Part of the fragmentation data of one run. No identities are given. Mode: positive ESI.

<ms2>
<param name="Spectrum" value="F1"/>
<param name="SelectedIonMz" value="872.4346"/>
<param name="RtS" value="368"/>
<mz_values>264.2656 282.2845 437.1938 444.3352 453.1681 454.1684 455.1677 456.1667 457.2016 462.3406</mz_values>
<intensity_values>65 58 126 75 252 256 243 80 67 999</intensity_values>
</ms2>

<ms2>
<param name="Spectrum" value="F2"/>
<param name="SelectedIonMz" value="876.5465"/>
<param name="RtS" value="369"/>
<mz_values>264.2661 265.2709 266.2811 282.2782 283.2830 300.2877 444.3304 445.3342 462.3404 463.3439</mz_values>
<intensity_values>281 65 84 559 115 132 357 81 999 244</intensity_values>
</ms2>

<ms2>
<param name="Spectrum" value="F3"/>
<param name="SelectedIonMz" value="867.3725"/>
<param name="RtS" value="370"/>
<mz_values>260.1031 264.2685 415.2097 437.1921 453.1659 453.2334 454.1711 455.1644 604.5359 605.5472</mz_values>
<intensity_values>43 56 86 76 999 40 254 106 37 174</intensity_values>
</ms2>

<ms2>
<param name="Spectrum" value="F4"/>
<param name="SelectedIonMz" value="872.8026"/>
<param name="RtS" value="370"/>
<mz_values>264.2679 437.1896 438.1946 444.3324 453.1646 454.1649 455.1653 457.2085 462.3409 463.3446</mz_values>
<intensity_values>75 290 66 78 77 114 131 225 999 100</intensity_values>
</ms2>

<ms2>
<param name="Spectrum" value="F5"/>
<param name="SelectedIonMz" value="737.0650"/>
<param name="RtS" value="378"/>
<mz_values>136.0780 184.0731 185.0778 249.1590 277.1550 314.1458 348.1909 645.3194 669.3605 734.5654</mz_values>
<intensity_values>84 999 90 149 125 108 102 94 104 476</intensity_values>
</ms2>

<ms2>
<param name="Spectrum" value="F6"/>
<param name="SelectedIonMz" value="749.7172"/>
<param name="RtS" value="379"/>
<mz_values>136.0770 184.0729 249.1592 277.1527 348.1927 361.2732 605.5486 606.5528 746.5947 749.7190</mz_values>
<intensity_values>200 999 551 350 289 607 412 410 219 273</intensity_values>
</ms2>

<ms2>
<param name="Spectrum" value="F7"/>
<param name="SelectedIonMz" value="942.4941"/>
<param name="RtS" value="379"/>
<mz_values>204.0855 274.1004 292.0987 366.1352 520.5131 521.5168 602.5929 657.2314 658.2335 844.6096</mz_values>
<intensity_values>175 169 429 999 381 173 121 624 246 245</intensity_values>
</ms2>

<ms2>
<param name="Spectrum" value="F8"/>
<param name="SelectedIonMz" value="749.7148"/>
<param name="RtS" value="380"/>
<mz_values>184.0735 249.1577 277.1547 348.1932 361.2719 605.5483 606.5488 611.5372 746.6000 749.7122</mz_values>
<intensity_values>999 617 717 234 304 782 387 378 256 324</intensity_values>
</ms2>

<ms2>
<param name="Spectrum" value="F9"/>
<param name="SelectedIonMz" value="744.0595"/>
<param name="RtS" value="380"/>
<mz_values>161.0889 184.0729 185.0757 277.1561 383.1666 603.5355 604.5308 605.5531 606.5540 725.8824</mz_values>
<intensity_values>67 999 68 52 44 178 150 195 74 45</intensity_values>
</ms2>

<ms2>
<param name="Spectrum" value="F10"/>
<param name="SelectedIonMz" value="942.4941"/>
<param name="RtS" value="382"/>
<mz_values>204.0865 274.0992 366.1365 367.1472 520.5053 521.5085 602.5909 657.2365 658.2422 731.2675</mz_values>
<intensity_values>141 315 999 204 197 164 331 406 207 180</intensity_values>
</ms2>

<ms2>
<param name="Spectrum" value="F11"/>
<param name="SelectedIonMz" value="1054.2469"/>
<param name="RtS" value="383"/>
<mz_values>325.1961 358.1721 358.2291 359.1771 360.1718 454.2000 605.5491 771.5906 827.5551 1007.5257</mz_values>
<intensity_values>63 999 79 114 115 71 73 68 72 74</intensity_values>
</ms2>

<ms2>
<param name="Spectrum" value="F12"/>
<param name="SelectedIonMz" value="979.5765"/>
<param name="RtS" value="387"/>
<mz_values>337.2733 338.2773 361.2722 362.2747 478.2927 479.2918 500.2746 502.2897 503.2919 504.2998</mz_values>
<intensity_values>764 149 999 241 233 67 235 353 114 50</intensity_values>
</ms2>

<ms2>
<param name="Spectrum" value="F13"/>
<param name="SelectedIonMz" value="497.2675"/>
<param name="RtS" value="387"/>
<mz_values>120.9658 164.0100 184.0722 185.0740 221.1149 337.2741 359.2493 361.2707 457.2342 473.2000</mz_values>
<intensity_values>75 64 999 145 63 440 102 196 384 67</intensity_values>
</ms2>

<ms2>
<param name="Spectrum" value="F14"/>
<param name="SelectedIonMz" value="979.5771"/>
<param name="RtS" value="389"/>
<mz_values>184.0703 337.2732 338.2728 339.2905 361.2721 362.2758 478.2864 502.2897 504.3020 524.2701</mz_values>
<intensity_values>111 577 119 100 999 263 179 425 70 60</intensity_values>
</ms2>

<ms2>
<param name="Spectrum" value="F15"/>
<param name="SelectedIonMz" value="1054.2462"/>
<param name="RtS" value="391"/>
<mz_values>147.0848 310.2809 358.1717 359.1680 360.1890 471.2577 502.2914 526.2643 735.5565 1054.2413</mz_values>
<intensity_values>35 32 999 230 45 123 40 35 34 95</intensity_values>
</ms2>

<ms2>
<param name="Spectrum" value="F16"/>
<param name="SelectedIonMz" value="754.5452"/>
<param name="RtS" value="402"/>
<mz_values>184.0737 260.1971 268.2255 361.2722 382.2674 383.2732 467.3569 495.3528 611.5385 754.5455</mz_values>
<intensity_values>999 136 111 108 226 66 79 153 66 765</intensity_values>
</ms2>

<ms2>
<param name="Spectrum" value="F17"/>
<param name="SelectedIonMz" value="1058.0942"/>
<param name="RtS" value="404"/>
<mz_values>358.1724 454.2901 758.5737 759.5635 760.5874 761.5809 762.5864 890.9910 955.5416 956.5362</mz_values>
<intensity_values>229 201 313 277 999 146 199 151 273 137</intensity_values>
</ms2>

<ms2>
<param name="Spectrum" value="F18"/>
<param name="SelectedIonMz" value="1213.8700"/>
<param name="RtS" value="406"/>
<mz_values>184.0734 454.2855 496.3399 497.3343 518.3279 758.5640 759.5632 760.5848 761.5872 762.5919</mz_values>
<intensity_values>214 71 242 51 77 374 222 999 519 111</intensity_values>
</ms2>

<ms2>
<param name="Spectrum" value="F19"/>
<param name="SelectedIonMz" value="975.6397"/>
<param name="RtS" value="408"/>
<mz_values>184.0710 264.2686 478.3275 496.3378 497.3416 498.3446 630.6142 631.6176 954.7212</mz_values>
<intensity_values>28 49 25 999 266 50 105 54 27</intensity_values>
</ms2>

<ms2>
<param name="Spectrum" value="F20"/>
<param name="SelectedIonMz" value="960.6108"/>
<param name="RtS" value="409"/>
<mz_values>339.2877 340.2907 341.2947 480.3059 481.3101</mz_values>
<intensity_values>999 212 24 370 101</intensity_values>
</ms2>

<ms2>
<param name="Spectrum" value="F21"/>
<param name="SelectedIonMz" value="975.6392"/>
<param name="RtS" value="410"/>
<mz_values>264.2672 265.2707 339.2899 496.3366 497.3415 612.6030 630.6151 631.6201 954.7188 955.7264</mz_values>
<intensity_values>246 96 68 999 273 78 406 217 98 60</intensity_values>
</ms2>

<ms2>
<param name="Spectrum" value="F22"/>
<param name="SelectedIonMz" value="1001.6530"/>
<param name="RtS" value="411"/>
<mz_values>184.0726 185.0779 339.2870 340.2936 366.1362 522.3528 523.3578 524.3560 544.3356 657.2324</mz_values>
<intensity_values>650 52 104 44 47 999 233 59 67 49</intensity_values>
</ms2>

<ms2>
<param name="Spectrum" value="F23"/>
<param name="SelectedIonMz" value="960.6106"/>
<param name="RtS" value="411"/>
<mz_values>184.0697 300.2807 339.2888 340.2890 480.3101 481.3092 522.3608 523.3652 544.3312 545.3326</mz_values>
<intensity_values>125 83 999 222 408 72 85 55 151 75</intensity_values>
</ms2>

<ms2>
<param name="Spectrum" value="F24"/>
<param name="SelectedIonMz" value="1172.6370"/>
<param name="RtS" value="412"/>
<mz_values>358.1725 359.1756 480.3181 523.3636 730.5573 734.5671 735.5705 756.5320 760.5870 1002.6021</mz_values>
<intensity_values>999 100 106 101 99 432 143 120 142 108</intensity_values>
</ms2>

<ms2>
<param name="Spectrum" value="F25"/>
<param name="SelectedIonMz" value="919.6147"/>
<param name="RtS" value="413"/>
<mz_values>339.2867 340.2923 397.2732 419.2480 422.3024 440.3117 441.3124 462.2935 480.3070 481.3109</mz_values>
<intensity_values>311 129 140 71 179 940 182 214 999 181</intensity_values>
</ms2>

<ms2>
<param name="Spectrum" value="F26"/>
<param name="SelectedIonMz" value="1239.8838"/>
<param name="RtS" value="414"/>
<mz_values>184.0715 366.1353 480.3127 482.3477 756.5395 758.5697 759.5693 760.5835 761.5883 762.5952</mz_values>
<intensity_values>274 59 90 58 44 363 157 999 439 128</intensity_values>
</ms2>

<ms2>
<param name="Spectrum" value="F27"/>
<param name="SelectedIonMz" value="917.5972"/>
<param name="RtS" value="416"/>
<mz_values>104.1065 339.2878 340.2924 438.2981 439.3024 462.2953 480.3077 481.3111 482.3592 483.3626</mz_values>
<intensity_values>69 269 74 263 86 164 621 176 999 200</intensity_values>
</ms2>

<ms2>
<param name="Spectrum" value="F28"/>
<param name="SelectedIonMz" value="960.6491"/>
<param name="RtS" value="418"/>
<mz_values>104.1057 184.0721 480.3427 481.3448 482.3579 504.3424 522.3531 523.3570 524.3630</mz_values>
<intensity_values>34 63 146 30 57 42 999 308 58</intensity_values>
</ms2>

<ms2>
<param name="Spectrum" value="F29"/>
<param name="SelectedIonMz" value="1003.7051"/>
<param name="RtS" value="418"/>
<mz_values>104.1075 184.0736 480.3430 481.3472 482.3556 522.3549 523.3539 524.3594 1001.6970 1003.7047</mz_values>
<intensity_values>82 85 656 155 349 999 271 94 442 174</intensity_values>
</ms2>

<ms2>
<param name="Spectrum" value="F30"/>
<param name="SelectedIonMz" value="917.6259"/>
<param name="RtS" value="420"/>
<mz_values>274.0906 339.2898 438.2977 462.2986 480.3399 481.3178 481.3464 481.8078 483.3581 655.5635</mz_values>
<intensity_values>145 719 407 450 999 188 128 119 123 241</intensity_values>
</ms2>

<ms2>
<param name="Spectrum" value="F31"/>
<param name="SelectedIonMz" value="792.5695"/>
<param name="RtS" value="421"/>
<mz_values>184.0730 185.0757 339.2874 341.3049 352.2807 603.5330 604.5367 605.5472 606.5515 607.5538</mz_values>
<intensity_values>999 98 83 53 53 53 62 951 475 107</intensity_values>
</ms2>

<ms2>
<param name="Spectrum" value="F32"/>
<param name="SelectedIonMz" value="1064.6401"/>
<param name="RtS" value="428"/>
<mz_values>184.0726 204.0857 366.1435 464.3137 465.3146 466.3304 520.5025 521.5155 760.5812 761.5834</mz_values>
<intensity_values>111 86 38 999 300 125 92 38 71 57</intensity_values>
</ms2>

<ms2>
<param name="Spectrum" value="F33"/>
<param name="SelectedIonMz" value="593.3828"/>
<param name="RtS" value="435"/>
<mz_values>200.1375 228.1357 260.1918 268.2252 269.2307 319.1413 382.2703 404.2314 544.3420 545.3490</mz_values>
<intensity_values>295 180 167 999 184 148 670 149 663 484</intensity_values>
</ms2>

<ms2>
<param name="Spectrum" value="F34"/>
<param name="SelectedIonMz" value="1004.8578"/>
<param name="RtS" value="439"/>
<mz_values>283.1294 341.3010 414.1742 480.3101 482.3223 483.3427 513.2279 524.3719 525.3643 526.3182</mz_values>
<intensity_values>156 261 123 272 999 97 111 230 152 128</intensity_values>
</ms2>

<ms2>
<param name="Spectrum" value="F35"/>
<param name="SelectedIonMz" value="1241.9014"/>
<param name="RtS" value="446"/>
<mz_values>184.0733 366.1401 482.3217 734.5813 758.5670 759.5692 760.5818 761.5862 762.5881</mz_values>
<intensity_values>212 20 57 37 408 192 999 451 112</intensity_values>
</ms2>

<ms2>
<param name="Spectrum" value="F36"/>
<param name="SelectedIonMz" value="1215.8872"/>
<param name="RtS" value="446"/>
<mz_values>184.0724 482.3222 483.3306 524.3693 730.5734 731.5905 732.5421 734.5683 735.5675 736.5764</mz_values>
<intensity_values>271 206 86 75 81 119 81 999 540 129</intensity_values>
</ms2>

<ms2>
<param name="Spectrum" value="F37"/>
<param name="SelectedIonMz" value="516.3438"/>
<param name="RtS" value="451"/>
<mz_values>98.9827 155.0148 229.0454 249.2694 264.2692 341.3047 342.3072 344.3294 345.3401 362.3432</mz_values>
<intensity_values>228 188 98 117 133 999 399 140 126 121</intensity_values>
</ms2>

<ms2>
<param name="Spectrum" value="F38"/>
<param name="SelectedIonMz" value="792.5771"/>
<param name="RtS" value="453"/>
<mz_values>184.0726 185.0755 186.0766 603.5290 604.5355 605.5488 606.5512 607.5538 788.6118 789.6132</mz_values>
<intensity_values>999 84 40 46 40 498 219 93 51 35</intensity_values>
</ms2>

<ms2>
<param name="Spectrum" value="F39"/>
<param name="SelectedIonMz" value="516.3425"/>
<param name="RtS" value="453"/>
<mz_values>98.9852 111.1186 155.0098 186.9451 205.0805 285.0931 341.3030 342.3042 343.3145 344.3336</mz_values>
<intensity_values>112 89 265 74 74 78 999 261 75 97</intensity_values>
</ms2>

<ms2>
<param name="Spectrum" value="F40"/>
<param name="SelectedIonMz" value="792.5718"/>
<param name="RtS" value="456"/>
<mz_values>184.0724 185.0758 186.0791 352.2812 605.5481 606.5522 607.5559 788.6089 789.6155 790.6167</mz_values>
<intensity_values>999 66 25 31 465 234 62 50 35 31</intensity_values>
</ms2>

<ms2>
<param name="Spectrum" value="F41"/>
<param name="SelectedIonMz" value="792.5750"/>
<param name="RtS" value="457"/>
<mz_values>184.0725 185.0766 186.0782 265.2502 352.2859 605.5473 606.5517 607.5569 788.6196 789.6171</mz_values>
<intensity_values>999 114 28 51 39 477 226 43 57 53</intensity_values>
</ms2>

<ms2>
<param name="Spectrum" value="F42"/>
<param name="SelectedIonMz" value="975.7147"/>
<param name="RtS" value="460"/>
<mz_values>104.1070 264.2662 508.3745 509.3782 510.3910 511.3921 512.3974 630.6162 631.6211 954.7292</mz_values>
<intensity_values>70 119 493 121 999 322 72 225 130 80</intensity_values>
</ms2>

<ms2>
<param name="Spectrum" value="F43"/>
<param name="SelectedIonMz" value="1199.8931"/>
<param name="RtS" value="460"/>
<mz_values>184.0729 392.2920 466.3307 467.3307 730.5704 731.5984 732.5538 734.5681 735.5730 736.5764</mz_values>
<intensity_values>220 36 49 38 54 37 78 999 388 133</intensity_values>
</ms2>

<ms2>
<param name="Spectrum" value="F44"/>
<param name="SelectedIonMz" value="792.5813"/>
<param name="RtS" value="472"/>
<mz_values>184.0732 185.0764 186.0789 603.5332 605.5460 606.5519 607.5601 788.6142 789.6199 792.5863</mz_values>
<intensity_values>999 93 33 33 258 113 30 48 39 24</intensity_values>
</ms2>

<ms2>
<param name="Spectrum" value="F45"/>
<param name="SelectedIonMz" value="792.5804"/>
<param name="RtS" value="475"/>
<mz_values>184.0728 185.0752 186.0760 603.5324 605.5468 606.5502 607.5588 733.5148 788.6136 789.6161</mz_values>
<intensity_values>999 73 27 20 323 112 30 21 61 48</intensity_values>
</ms2>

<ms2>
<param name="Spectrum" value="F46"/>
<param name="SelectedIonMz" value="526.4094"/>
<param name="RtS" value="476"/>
<mz_values>102.0905 104.1052 123.1160 255.2293 256.2345 312.2891 313.2916 338.3007 341.3046 526.4086</mz_values>
<intensity_values>89 111 75 372 126 999 311 93 88 141</intensity_values>
</ms2>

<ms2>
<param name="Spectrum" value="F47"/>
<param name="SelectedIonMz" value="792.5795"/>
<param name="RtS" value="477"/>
<mz_values>184.0726 185.0757 186.0767 604.5295 605.5482 606.5541 607.5560 788.6099 789.6146 790.6176</mz_values>
<intensity_values>999 87 32 25 298 146 42 56 49 25</intensity_values>
</ms2>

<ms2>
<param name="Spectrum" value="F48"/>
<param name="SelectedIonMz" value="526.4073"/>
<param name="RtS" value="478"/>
<mz_values>102.0898 115.0372 123.1170 184.0743 255.2314 256.2337 312.2876 313.2884 341.3047 526.4098</mz_values>
<intensity_values>117 85 80 133 524 101 999 140 91 64</intensity_values>
</ms2>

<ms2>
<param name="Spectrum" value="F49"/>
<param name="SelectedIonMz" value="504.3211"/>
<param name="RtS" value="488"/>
<mz_values>263.0430 319.1064 320.1097 334.3461 375.1696 376.1735 427.3359 431.2326 432.2237 487.2951</mz_values>
<intensity_values>175 559 170 141 999 247 82 515 90 97</intensity_values>
</ms2>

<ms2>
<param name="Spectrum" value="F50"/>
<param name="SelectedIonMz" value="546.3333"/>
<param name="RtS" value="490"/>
<mz_values>184.0724 263.0456 319.1068 372.3597 373.3645 375.1713 376.1712 390.3708 393.1759 431.2367</mz_values>
<intensity_values>144 93 380 90 91 999 323 84 103 298</intensity_values>
</ms2>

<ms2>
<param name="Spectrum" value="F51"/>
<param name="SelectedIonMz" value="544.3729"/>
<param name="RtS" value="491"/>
<mz_values>102.0918 284.2707 319.1094 341.3368 372.3592 375.1713 376.1761 390.3837 431.2339 526.3597</mz_values>
<intensity_values>70 129 319 92 263 999 145 71 246 74</intensity_values>
</ms2>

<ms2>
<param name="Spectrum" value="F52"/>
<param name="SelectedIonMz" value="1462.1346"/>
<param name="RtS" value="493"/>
<mz_values>184.0733 734.5659 735.5690 758.5722 759.5814 760.5778 761.5863 762.5999 763.5849 1462.1399</mz_values>
<intensity_values>124 726 319 291 115 999 612 186 67 68</intensity_values>
</ms2>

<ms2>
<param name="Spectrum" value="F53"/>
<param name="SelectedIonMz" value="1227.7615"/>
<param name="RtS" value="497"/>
<mz_values>168.0650 366.1375 367.1400 520.5081 528.1911 682.5615 744.5860 745.6014 756.5505 760.5983</mz_values>
<intensity_values>96 999 214 162 119 73 74 86 59 108</intensity_values>
</ms2>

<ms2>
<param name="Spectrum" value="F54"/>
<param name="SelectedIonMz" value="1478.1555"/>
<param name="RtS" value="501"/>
<mz_values>184.0719 689.5611 734.5684 735.5680 744.5965 758.5817 760.5858 761.5923 1476.1588 1478.1609</mz_values>
<intensity_values>332 183 514 173 204 158 495 140 259 999</intensity_values>
</ms2>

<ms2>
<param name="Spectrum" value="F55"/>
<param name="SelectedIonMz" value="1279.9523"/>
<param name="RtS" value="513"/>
<mz_values>184.0728 758.5663 759.5735 760.5813 761.5860 762.5892 763.5992 786.5998 788.6157 808.5780</mz_values>
<intensity_values>78 384 188 999 435 173 54 84 63 57</intensity_values>
</ms2>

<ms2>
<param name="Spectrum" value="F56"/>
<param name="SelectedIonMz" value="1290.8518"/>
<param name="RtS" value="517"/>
<mz_values>184.0727 564.4321 756.5458 758.5689 759.5832 760.5831 761.5851 762.5992 763.5970 782.5710</mz_values>
<intensity_values>278 47 44 410 110 999 513 140 45 41</intensity_values>
</ms2>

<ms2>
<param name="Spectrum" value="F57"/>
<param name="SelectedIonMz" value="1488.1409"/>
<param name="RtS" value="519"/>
<mz_values>184.0721 734.5672 735.5688 758.5650 759.5684 760.5832 761.5858 762.5981 786.5955 788.6115</mz_values>
<intensity_values>144 428 277 326 121 999 321 157 285 159</intensity_values>
</ms2>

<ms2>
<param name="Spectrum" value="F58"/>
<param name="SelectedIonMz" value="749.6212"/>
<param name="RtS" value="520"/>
<mz_values>184.0723 185.0752 186.0765 307.2990 361.2717 387.2902 605.5508 606.5509 745.5908</mz_values>
<intensity_values>999 123 26 24 150 21 65 39 25</intensity_values>
</ms2>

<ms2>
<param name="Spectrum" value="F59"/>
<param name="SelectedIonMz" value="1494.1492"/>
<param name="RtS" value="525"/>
<mz_values>184.0723 734.5659 735.5742 744.5875 760.5829 761.5874 762.5909 763.6031 1492.1398 1494.1537</mz_values>
<intensity_values>189 219 118 215 686 305 253 115 365 999</intensity_values>
</ms2>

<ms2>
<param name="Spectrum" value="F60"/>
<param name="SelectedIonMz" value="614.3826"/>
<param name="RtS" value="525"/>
<mz_values>138.0542 168.0638 186.0771 204.0843 264.2692 366.1345 520.5089 521.5149 553.3611 612.4311</mz_values>
<intensity_values>595 566 224 564 999 249 604 195 402 507</intensity_values>
</ms2>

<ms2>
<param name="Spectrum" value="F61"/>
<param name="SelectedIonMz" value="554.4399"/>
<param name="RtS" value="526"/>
<mz_values>81.0725 102.0896 123.1173 283.2632 284.2667 340.3193 341.3219 342.3365 366.3287 554.4445</mz_values>
<intensity_values>35 64 93 505 44 999 214 37 41 76</intensity_values>
</ms2>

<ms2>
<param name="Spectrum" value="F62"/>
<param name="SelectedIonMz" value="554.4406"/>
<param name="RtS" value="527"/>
<mz_values>102.0921 115.0368 123.1160 283.2606 284.2669 340.3188 341.3213 366.3341 367.3479 554.4375</mz_values>
<intensity_values>153 41 133 372 73 999 259 40 33 103</intensity_values>
</ms2>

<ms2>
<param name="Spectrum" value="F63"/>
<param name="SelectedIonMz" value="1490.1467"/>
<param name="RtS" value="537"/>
<mz_values>184.0719 734.5682 735.5684 758.5640 759.5688 760.5842 761.5850 762.5892 786.5945 787.6023</mz_values>
<intensity_values>94 199 147 203 107 999 417 236 124 91</intensity_values>
</ms2>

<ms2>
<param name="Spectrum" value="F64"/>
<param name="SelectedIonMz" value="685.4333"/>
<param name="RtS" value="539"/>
<mz_values>99.0420 104.1044 184.0744 223.1347 264.2629 283.1408 301.1808 553.3125 619.5057 685.4319</mz_values>
<intensity_values>36 35 481 30 32 30 34 34 31 999</intensity_values>
</ms2>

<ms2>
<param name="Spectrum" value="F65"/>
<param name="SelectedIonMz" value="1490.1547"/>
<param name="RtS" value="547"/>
<mz_values>184.0724 734.5718 735.5744 758.5667 759.5759 760.5833 761.5862 762.5914 786.5856 788.6116</mz_values>
<intensity_values>107 202 146 235 112 999 566 222 85 120</intensity_values>
</ms2>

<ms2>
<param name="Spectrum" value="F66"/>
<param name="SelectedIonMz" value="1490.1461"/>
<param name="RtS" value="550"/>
<mz_values>184.0725 734.5657 735.5597 758.5702 759.5718 760.5820 761.5839 762.5900 786.6057 788.6031</mz_values>
<intensity_values>100 200 112 169 179 999 408 168 103 85</intensity_values>
</ms2>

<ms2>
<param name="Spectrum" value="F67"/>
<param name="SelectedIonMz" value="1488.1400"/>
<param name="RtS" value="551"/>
<mz_values>734.5670 735.5751 758.5655 759.5726 760.5816 761.5865 762.5950 763.5961 786.5988 788.6069</mz_values>
<intensity_values>339 125 175 115 999 426 190 72 98 43</intensity_values>
</ms2>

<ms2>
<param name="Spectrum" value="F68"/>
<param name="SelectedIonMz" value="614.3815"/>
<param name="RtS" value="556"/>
<mz_values>138.0541 144.0603 168.0628 186.0784 204.0883 264.2695 366.1460 502.4864 520.5073 521.5077</mz_values>
<intensity_values>999 167 428 339 444 991 249 163 482 239</intensity_values>
</ms2>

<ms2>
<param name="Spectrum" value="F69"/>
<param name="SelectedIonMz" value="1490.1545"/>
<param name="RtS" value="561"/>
<mz_values>184.0746 703.5776 704.5760 734.5643 735.5690 760.5842 761.5865 762.5855 786.5978 1490.1578</mz_values>
<intensity_values>284 484 237 295 291 999 474 216 214 225</intensity_values>
</ms2>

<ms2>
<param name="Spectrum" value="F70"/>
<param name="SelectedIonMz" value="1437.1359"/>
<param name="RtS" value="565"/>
<mz_values>184.0736 185.0744 703.5740 704.5767 705.5837 708.5826 725.5550 734.5757 1435.1659 1437.1447</mz_values>
<intensity_values>417 129 999 975 278 93 104 101 104 632</intensity_values>
</ms2>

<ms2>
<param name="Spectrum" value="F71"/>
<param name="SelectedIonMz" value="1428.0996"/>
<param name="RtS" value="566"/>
<mz_values>184.0740 703.5728 704.5748 705.5784 706.5889 725.5531</mz_values>
<intensity_values>169 999 366 52 26 22</intensity_values>
</ms2>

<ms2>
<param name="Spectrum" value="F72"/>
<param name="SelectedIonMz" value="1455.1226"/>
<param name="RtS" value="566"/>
<mz_values>184.0732 185.0777 703.5743 704.5771 705.5788 725.5560 726.5397 727.5525 734.5673 1452.1506</mz_values>
<intensity_values>159 26 999 527 110 75 52 26 56 25</intensity_values>
</ms2>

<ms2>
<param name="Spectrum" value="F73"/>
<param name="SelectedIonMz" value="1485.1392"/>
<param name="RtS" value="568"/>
<mz_values>184.0715 703.5754 704.5810 705.5776 734.5712 735.5795 758.5662 760.5864 761.5928 1485.1287</mz_values>
<intensity_values>388 999 385 136 295 123 165 645 212 124</intensity_values>
</ms2>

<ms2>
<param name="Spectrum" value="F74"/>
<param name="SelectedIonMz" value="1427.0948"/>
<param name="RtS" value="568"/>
<mz_values>184.0728 703.5750 704.5765 705.5833 725.5588 726.5406</mz_values>
<intensity_values>200 999 469 86 46 22</intensity_values>
</ms2>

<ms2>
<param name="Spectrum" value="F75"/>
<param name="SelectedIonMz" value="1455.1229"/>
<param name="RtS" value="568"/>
<mz_values>184.0728 703.5721 704.5776 705.5776 725.5513 726.5562 734.5652 1451.1536</mz_values>
<intensity_values>203 999 473 76 63 33 52 23</intensity_values>
</ms2>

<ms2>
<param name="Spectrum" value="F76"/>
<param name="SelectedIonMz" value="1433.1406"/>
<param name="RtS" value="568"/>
<mz_values>184.0734 703.5710 704.5757 705.5786 706.5836 725.5503 786.5804</mz_values>
<intensity_values>288 999 575 185 60 53 22</intensity_values>
</ms2>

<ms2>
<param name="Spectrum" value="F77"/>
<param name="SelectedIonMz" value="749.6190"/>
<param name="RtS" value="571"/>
<mz_values>184.0727 185.0762 203.1786 361.2725 362.2758 387.2878 390.2755 392.2892 605.5493 606.5524</mz_values>
<intensity_values>999 102 26 267 49 64 37 35 175 91</intensity_values>
</ms2>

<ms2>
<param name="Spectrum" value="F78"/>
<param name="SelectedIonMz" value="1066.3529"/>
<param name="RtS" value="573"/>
<mz_values>184.0735 569.2029 584.5750 666.4771 703.5690 704.5746 725.5533 726.5538 749.4969 808.5853</mz_values>
<intensity_values>337 159 105 107 999 444 514 137 130 129</intensity_values>
</ms2>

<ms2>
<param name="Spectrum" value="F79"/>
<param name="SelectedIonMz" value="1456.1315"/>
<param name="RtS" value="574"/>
<mz_values>184.0738 185.0741 703.5744 704.5767 704.6638 705.5762 706.5761 725.5591 726.5450 734.5767</mz_values>
<intensity_values>116 37 999 458 21 148 47 72 25 25</intensity_values>
</ms2>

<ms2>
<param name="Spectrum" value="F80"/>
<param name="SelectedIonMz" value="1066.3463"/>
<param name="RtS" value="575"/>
<mz_values>184.0717 700.5724 703.5698 704.5817 705.5786 725.5538 726.5682 728.5591 792.5773 808.5867</mz_values>
<intensity_values>189 92 999 431 145 469 216 68 124 105</intensity_values>
</ms2>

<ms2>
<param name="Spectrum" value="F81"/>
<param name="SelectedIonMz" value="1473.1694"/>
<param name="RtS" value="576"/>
<mz_values>184.0736 703.5748 704.5712 706.5698 724.5432 725.5504 726.5613 735.5724 750.5262 770.6074</mz_values>
<intensity_values>406 999 621 191 392 514 218 158 162 194</intensity_values>
</ms2>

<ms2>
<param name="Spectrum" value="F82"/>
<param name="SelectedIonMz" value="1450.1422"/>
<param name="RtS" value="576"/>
<mz_values>184.0719 185.0771 703.5727 704.5782 705.5726 724.5409 725.5566 726.5550 1447.1243 1448.1692</mz_values>
<intensity_values>220 36 999 418 75 31 94 39 45 35</intensity_values>
</ms2>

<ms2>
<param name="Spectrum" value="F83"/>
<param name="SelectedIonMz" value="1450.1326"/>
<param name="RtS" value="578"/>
<mz_values>184.0741 701.4825 703.5734 704.5745 705.5836 724.5191 724.5617 725.5544 727.5652 1448.1764</mz_values>
<intensity_values>121 29 999 439 124 48 28 67 32 35</intensity_values>
</ms2>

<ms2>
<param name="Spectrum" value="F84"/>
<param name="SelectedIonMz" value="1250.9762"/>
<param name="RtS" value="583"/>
<mz_values>184.0725 185.0793 703.5722 704.5748 705.5692 746.5764 782.5552 784.5813 810.6036 845.5887</mz_values>
<intensity_values>487 73 999 314 85 64 51 98 48 57</intensity_values>
</ms2>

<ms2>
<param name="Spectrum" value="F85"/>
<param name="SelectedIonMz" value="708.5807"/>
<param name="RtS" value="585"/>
<mz_values>184.0727 185.0758 186.0768</mz_values>
<intensity_values>999 233 100</intensity_values>
</ms2>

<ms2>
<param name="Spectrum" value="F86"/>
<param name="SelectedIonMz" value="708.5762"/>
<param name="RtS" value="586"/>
<mz_values>124.9992 184.0727 185.0759 186.0770</mz_values>
<intensity_values>21 999 240 104</intensity_values>
</ms2>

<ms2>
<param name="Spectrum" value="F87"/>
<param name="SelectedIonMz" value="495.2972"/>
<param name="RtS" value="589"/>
<mz_values>123.0405 133.1010 184.0699 184.1209 191.1791 240.0176 280.2126 362.1927 409.2858 495.2988</mz_values>
<intensity_values>82 59 197 64 59 47 47 69 56 999</intensity_values>
</ms2>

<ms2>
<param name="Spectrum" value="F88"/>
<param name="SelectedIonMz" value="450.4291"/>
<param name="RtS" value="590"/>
<mz_values>102.0910 134.1061 184.0677 247.2389 311.2936 312.3074 333.1978 341.2445 368.3489 369.3571</mz_values>
<intensity_values>644 46 48 55 691 99 47 49 999 152</intensity_values>
</ms2>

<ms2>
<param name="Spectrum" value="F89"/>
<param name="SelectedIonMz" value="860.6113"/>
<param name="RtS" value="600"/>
<mz_values>146.9816 184.0728 186.0786 262.2510 387.2839 518.4897 519.4917 520.5089 857.5835 858.6038</mz_values>
<intensity_values>61 999 68 257 64 244 114 83 58 58</intensity_values>
</ms2>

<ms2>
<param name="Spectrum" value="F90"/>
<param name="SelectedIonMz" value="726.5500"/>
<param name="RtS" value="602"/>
<mz_values>184.0725 337.2722 339.2894 361.2722 362.2748 364.2603 542.4896 543.4910 666.4803 667.4849</mz_values>
<intensity_values>216 482 279 999 261 224 421 215 453 185</intensity_values>
</ms2>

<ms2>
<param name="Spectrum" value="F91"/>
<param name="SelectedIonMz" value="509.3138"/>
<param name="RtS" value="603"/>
<mz_values>177.0854 184.0754 221.1098 252.2638 293.1096 348.3367 377.2140 387.3694 507.2796 509.3108</mz_values>
<intensity_values>62 81 83 223 87 67 64 65 65 999</intensity_values>
</ms2>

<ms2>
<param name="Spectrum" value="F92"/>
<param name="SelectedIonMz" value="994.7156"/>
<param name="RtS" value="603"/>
<mz_values>184.0722 510.3392 725.5417 738.5474 768.5797 790.5458 794.5966 796.6174 992.7330 994.7145</mz_values>
<intensity_values>146 77 116 83 100 80 94 182 97 999</intensity_values>
</ms2>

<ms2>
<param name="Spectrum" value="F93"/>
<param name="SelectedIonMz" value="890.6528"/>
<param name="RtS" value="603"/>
<mz_values>104.1086 184.0721 264.2673 265.2644 325.0003 530.5340 531.5296 548.5463 549.5394 627.5399</mz_values>
<intensity_values>108 999 224 175 76 123 125 349 291 98</intensity_values>
</ms2>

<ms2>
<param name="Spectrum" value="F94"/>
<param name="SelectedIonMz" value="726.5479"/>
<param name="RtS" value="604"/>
<mz_values>184.0727 337.2720 339.2888 361.2715 362.2742 364.2584 542.4882 543.4922 666.4807 667.4868</mz_values>
<intensity_values>251 557 273 999 297 323 392 209 469 157</intensity_values>
</ms2>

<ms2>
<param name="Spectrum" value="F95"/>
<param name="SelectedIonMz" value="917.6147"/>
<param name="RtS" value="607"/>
<mz_values>184.0708 415.1700 471.2361 527.2987 528.3005 581.2456 619.2830 637.3012 675.3542 693.3584</mz_values>
<intensity_values>406 901 705 999 341 540 343 570 349 376</intensity_values>
</ms2>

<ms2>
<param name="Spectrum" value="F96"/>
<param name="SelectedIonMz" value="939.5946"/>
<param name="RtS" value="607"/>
<mz_values>115.0757 264.2740 471.2448 527.2979 666.4836 725.5583 750.4296 764.5445 924.7117 939.5966</mz_values>
<intensity_values>80 89 80 64 81 130 105 63 64 999</intensity_values>
</ms2>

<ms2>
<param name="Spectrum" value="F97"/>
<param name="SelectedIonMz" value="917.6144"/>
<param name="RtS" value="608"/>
<mz_values>184.0752 259.1662 260.1749 415.1773 471.2416 527.2927 581.2363 583.3695 619.2906 675.3568</mz_values>
<intensity_values>999 443 433 528 282 363 516 301 286 274</intensity_values>
</ms2>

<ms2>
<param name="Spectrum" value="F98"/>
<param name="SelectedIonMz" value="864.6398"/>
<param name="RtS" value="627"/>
<mz_values>146.9793 184.0715 264.2669 520.5092 521.5034 724.6445 725.5818 803.5295 844.6201 860.7059</mz_values>
<intensity_values>72 999 179 261 77 79 85 95 95 66</intensity_values>
</ms2>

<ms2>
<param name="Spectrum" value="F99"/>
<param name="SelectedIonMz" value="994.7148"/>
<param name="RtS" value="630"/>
<mz_values>184.0744 725.5418 764.5383 765.5588 768.5895 782.5610 794.5935 822.6437 992.6911 994.7160</mz_values>
<intensity_values>70 99 64 58 65 113 58 71 73 999</intensity_values>
</ms2>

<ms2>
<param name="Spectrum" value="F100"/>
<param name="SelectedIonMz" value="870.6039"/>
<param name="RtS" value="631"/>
<mz_values>184.0725 184.0999 185.0757 691.6117 811.5667 812.5676 813.5858 814.5807 815.6145 870.5933</mz_values>
<intensity_values>999 57 56 63 114 99 112 88 88 538</intensity_values>
</ms2>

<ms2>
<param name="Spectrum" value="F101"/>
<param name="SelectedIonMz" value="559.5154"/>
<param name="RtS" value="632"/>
<mz_values>149.1056 184.0697 341.1464 379.1905 385.2592 415.3490 431.3394 500.3722 557.4811 559.5142</mz_values>
<intensity_values>39 27 19 20 17 23 29 17 40 999</intensity_values>
</ms2>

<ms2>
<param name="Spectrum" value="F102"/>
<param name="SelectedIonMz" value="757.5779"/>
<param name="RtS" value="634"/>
<mz_values>184.0731 185.0761 337.2744 339.2850 361.2750 363.2863 613.5562 614.5568 697.4810 754.5642</mz_values>
<intensity_values>999 52 33 38 28 35 43 22 25 26</intensity_values>
</ms2>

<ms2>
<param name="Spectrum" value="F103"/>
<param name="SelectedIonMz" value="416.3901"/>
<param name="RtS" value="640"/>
<mz_values>124.9996 133.0949 150.0946 166.0674 201.0533 271.1245 279.1319 369.2597 396.4230 416.3879</mz_values>
<intensity_values>64 47 131 77 49 49 66 71 47 999</intensity_values>
</ms2>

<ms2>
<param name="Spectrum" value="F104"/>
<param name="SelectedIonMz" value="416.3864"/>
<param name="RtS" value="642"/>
<mz_values>133.1078 137.0580 150.0924 150.1418 151.0789 153.0547 183.0876 192.1362 220.1747 416.3851</mz_values>
<intensity_values>86 82 381 61 79 63 85 67 90 999</intensity_values>
</ms2>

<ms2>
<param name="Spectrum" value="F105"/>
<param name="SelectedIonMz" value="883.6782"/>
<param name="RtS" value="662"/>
<mz_values>184.0724 187.0367 453.3334 454.3365 455.3403</mz_values>
<intensity_values>77 122 999 305 37</intensity_values>
</ms2>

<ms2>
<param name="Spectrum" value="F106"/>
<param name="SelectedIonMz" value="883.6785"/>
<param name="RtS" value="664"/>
<mz_values>184.0732 185.0745 187.0376 453.3323 454.3369 455.3482 879.7059 880.7173 881.7029 881.7664</mz_values>
<intensity_values>550 48 162 999 250 41 30 57 41 29</intensity_values>
</ms2>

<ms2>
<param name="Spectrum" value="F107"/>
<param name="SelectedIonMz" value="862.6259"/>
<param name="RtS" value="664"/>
<mz_values>146.9855 184.0726 264.2676 265.2820 282.2767 520.5071 521.5133 859.5931 860.6075 862.6301</mz_values>
<intensity_values>167 919 670 133 143 999 333 186 189 191</intensity_values>
</ms2>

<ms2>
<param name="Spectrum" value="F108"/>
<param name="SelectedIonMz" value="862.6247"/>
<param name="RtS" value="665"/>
<mz_values>184.0725 264.2676 265.2679 387.2854 434.2487 502.4894 520.5064 521.5093 844.6122 845.6219</mz_values>
<intensity_values>693 999 100 85 80 142 920 418 236 80</intensity_values>
</ms2>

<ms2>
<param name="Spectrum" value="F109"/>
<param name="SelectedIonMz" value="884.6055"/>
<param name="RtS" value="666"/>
<mz_values>184.0740 185.0783 186.0747 187.0349 283.0225 521.5182 774.5423 880.7051 881.7120 884.6068</mz_values>
<intensity_values>999 111 50 38 45 44 37 112 99 825</intensity_values>
</ms2>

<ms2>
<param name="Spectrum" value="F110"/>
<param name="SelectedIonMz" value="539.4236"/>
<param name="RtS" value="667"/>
<mz_values>86.0964 172.0804 282.2790 299.3071 322.3443 380.3324 381.3321 437.4187 493.4254 539.4224</mz_values>
<intensity_values>104 99 308 94 200 999 236 102 91 354</intensity_values>
</ms2>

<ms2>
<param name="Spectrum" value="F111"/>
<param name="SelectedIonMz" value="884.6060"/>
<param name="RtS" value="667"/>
<mz_values>184.0724 185.0761 207.0587 311.2946 714.5273 816.5828 880.7152 881.7128 882.7251 884.6046</mz_values>
<intensity_values>999 46 40 33 44 50 84 98 38 998</intensity_values>
</ms2>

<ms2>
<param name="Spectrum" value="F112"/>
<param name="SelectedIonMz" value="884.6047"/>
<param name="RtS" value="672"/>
<mz_values>184.0724 185.0743 186.0764 557.5222 683.4857 742.5715 816.5918 880.6989 881.7272 884.6039</mz_values>
<intensity_values>246 33 13 15 16 12 13 40 12 999</intensity_values>
</ms2>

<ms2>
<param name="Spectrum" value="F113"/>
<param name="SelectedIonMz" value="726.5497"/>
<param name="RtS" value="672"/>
<mz_values>184.0728 279.2698 337.2733 339.2858 361.2714 362.2728 542.4895 666.4833 667.4905 726.5551</mz_values>
<intensity_values>999 231 738 379 637 206 610 599 203 266</intensity_values>
</ms2>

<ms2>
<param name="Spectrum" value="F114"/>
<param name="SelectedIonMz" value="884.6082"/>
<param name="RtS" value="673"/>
<mz_values>137.0565 184.0721 185.0765 185.1003 539.2877 701.5394 880.7104 881.7133 882.7244 884.6083</mz_values>
<intensity_values>14 197 16 11 11 16 18 31 18 999</intensity_values>
</ms2>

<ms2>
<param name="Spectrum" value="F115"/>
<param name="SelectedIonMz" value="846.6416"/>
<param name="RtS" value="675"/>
<mz_values>184.0734 185.0759 785.5391 786.5533 787.5728 789.5776 791.5909 842.6049 844.6176 846.6398</mz_values>
<intensity_values>999 61 54 36 33 39 43 31 56 82</intensity_values>
</ms2>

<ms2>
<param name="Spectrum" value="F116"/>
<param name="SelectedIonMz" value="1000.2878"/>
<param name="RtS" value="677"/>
<mz_values>299.0619 355.0699 356.0695 371.1024 372.1040 373.0945 430.0832 445.1187 995.7247 996.7188</mz_values>
<intensity_values>305 738 469 999 435 355 280 519 372 316</intensity_values>
</ms2>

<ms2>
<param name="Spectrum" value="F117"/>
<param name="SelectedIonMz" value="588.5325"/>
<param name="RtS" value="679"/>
<mz_values>86.0962 121.1050 123.0426 161.1321 256.1178 293.1388 347.1520 445.3708 517.3804 588.5314</mz_values>
<intensity_values>71 72 74 77 97 96 90 84 75 999</intensity_values>
</ms2>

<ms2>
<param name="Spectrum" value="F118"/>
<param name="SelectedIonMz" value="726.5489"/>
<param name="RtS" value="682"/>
<mz_values>184.0728 337.2714 339.2855 361.2756 363.2878 392.2903 542.4866 666.4833 667.4896 723.5558</mz_values>
<intensity_values>803 999 418 513 314 377 540 469 331 568</intensity_values>
</ms2>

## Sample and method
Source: Homo sapiens
MS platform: maXis
Study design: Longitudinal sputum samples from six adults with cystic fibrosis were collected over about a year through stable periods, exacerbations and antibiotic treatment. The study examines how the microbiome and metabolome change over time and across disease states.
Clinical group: cystic fibrosis
Extract: ethyl acetate and methanol
Material: sputum
Method: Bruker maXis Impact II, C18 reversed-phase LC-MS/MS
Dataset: Longitudinal CF Sputum Samples
